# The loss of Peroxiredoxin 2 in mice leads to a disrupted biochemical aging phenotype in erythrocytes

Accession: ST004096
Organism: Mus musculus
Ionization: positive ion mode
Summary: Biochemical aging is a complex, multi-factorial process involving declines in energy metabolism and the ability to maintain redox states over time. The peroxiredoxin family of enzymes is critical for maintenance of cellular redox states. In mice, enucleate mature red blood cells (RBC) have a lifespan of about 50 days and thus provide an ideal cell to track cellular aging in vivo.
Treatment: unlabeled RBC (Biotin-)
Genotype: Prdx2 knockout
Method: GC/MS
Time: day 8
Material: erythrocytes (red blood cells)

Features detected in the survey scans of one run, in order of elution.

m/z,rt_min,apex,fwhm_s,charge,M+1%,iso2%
162.9,14.66,6.7e4,2,1,20,-
429.1,14.68,1.4e5,3,-,-,-
464.5,14.70,3.1e5,1,1,45,25
344.4,14.70,1.4e5,1,-,-,-
342.6,14.70,1.1e5,2,-,-,-
463.5,14.70,9.6e4,2,-,-,-
290.5,14.70,7.3e4,1,-,-,-
415.1,14.70,7.2e4,2,-,-,-
279.1,14.70,6.5e4,5,-,-,-
262.3,14.71,2.9e5,2,1,24,-
232.3,14.71,2.8e5,2,-,-,-
178.2,14.71,2.7e5,2,-,-,-
449.5,14.71,2.7e5,1,1,33,23
192.2,14.71,2.7e5,2,-,-,-
302.4,14.71,2.6e5,2,-,-,-
343.2,14.71,2.6e5,2,-,-,-
303.3,14.71,1.6e5,2,1,25,-
355.8,14.71,1.3e5,2,-,-,-
463.1,14.71,9.5e4,2,-,-,-
309.3,14.71,8.8e4,1,-,-,-
223.0,14.71,7.9e4,8,-,-,-
448.5,14.71,7.1e4,2,-,-,-
62.1,14.71,6.6e4,2,-,-,-
86.2,14.71,2.9e5,1,-,-,-
234.3,14.71,2.9e5,2,-,-,-
140.1,14.71,2.4e5,1,-,-,-
222.2,14.71,2.0e5,2,-,-,-
167.8,14.71,1.6e5,1,-,-,-
289.3,14.71,1.6e5,2,-,-,-
371.3,14.71,1.4e5,2,-,-,-
60.1,14.71,1.0e5,2,-,-,-
316.3,14.71,8.8e4,2,-,-,-
210.2,14.71,8.6e4,4,-,-,-
297.0,14.71,7.2e4,1,-,-,-
235.3,14.72,2.6e5,2,1,22,-
241.0,14.72,1.9e5,3,-,-,-
140.2,14.72,1.7e5,2,-,-,-
100.2,14.72,1.6e5,2,-,-,-
357.3,14.72,1.5e5,2,-,-,-
323.5,14.72,1.1e5,2,-,-,-
288.2,14.72,9.2e4,3,-,-,-
350.3,14.72,8.6e4,2,-,-,-
225.5,14.72,8.4e4,2,-,-,-
322.6,14.72,8.3e4,2,-,-,-
317.7,14.72,7.9e4,2,-,-,-
237.1,14.72,7.8e4,2,-,-,-
401.1,14.72,7.0e4,4,-,-,-
441.1,14.72,6.8e4,2,-,-,-
231.2,14.72,3.2e5,1,-,-,-
339.3,14.72,3.1e5,1,-,-,-
154.2,14.72,3.1e5,2,-,-,-
180.2,14.72,3.0e5,2,-,-,-
89.1,14.72,3.0e5,1,-,-,-
194.2,14.72,2.9e5,1,-,-,-
313.2,14.72,2.9e5,1,-,-,-
283.2,14.72,2.9e5,2,-,-,-
311.3,14.72,2.7e5,1,-,-,-
299.3,14.72,2.5e5,1,-,-,-
351.4,14.72,2.4e5,1,-,-,-
300.3,14.72,2.4e5,1,-,-,-
198.3,14.72,2.3e5,2,-,-,-
364.4,14.72,2.1e5,1,-,-,-
314.2,14.72,2.1e5,2,-,-,-
184.2,14.72,2.1e5,1,-,-,-
312.2,14.72,2.0e5,2,-,-,-
267.1,14.72,2.0e5,3,1,30,-
365.3,14.72,2.0e5,2,-,-,-
65.1,14.72,2.0e5,1,-,-,-
324.1,14.72,1.9e5,2,-,-,-
429.2,14.72,1.8e5,6,1,43,-
244.2,14.72,1.8e5,2,-,-,-
243.2,14.72,1.8e5,2,-,-,-
242.3,14.72,1.8e5,1,-,-,-
271.4,14.72,1.7e5,1,-,-,-
456.6,14.72,1.7e5,1,-,-,-
297.3,14.72,1.6e5,2,-,-,-
287.3,14.72,1.5e5,1,-,-,-
226.3,14.72,1.5e5,1,-,-,-
315.3,14.72,1.4e5,2,-,-,-
442.3,14.72,1.4e5,1,-,-,-
250.4,14.72,1.3e5,2,-,-,-
240.3,14.72,1.3e5,1,-,-,-
223.3,14.72,1.3e5,2,-,-,-
88.2,14.72,1.2e5,2,-,-,-
102.1,14.72,1.2e5,1,-,-,-
251.2,14.72,1.2e5,1,-,-,-
284.2,14.72,1.2e5,1,-,-,-
285.2,14.72,1.2e5,2,-,-,-
345.4,14.72,1.1e5,2,1,26,-
225.2,14.72,1.1e5,2,-,-,-
298.4,14.72,1.1e5,2,-,-,-
286.3,14.72,1.1e5,1,-,-,-
441.7,14.72,1.0e5,2,-,-,-
363.3,14.72,1.0e5,1,-,-,-
416.4,14.72,1.0e5,1,-,-,-
239.3,14.72,9.9e4,2,-,-,-
455.8,14.72,9.9e4,1,-,-,-
210.1,14.72,9.7e4,2,-,-,-
309.6,14.72,9.3e4,1,-,-,-
272.3,14.72,8.8e4,1,-,-,-
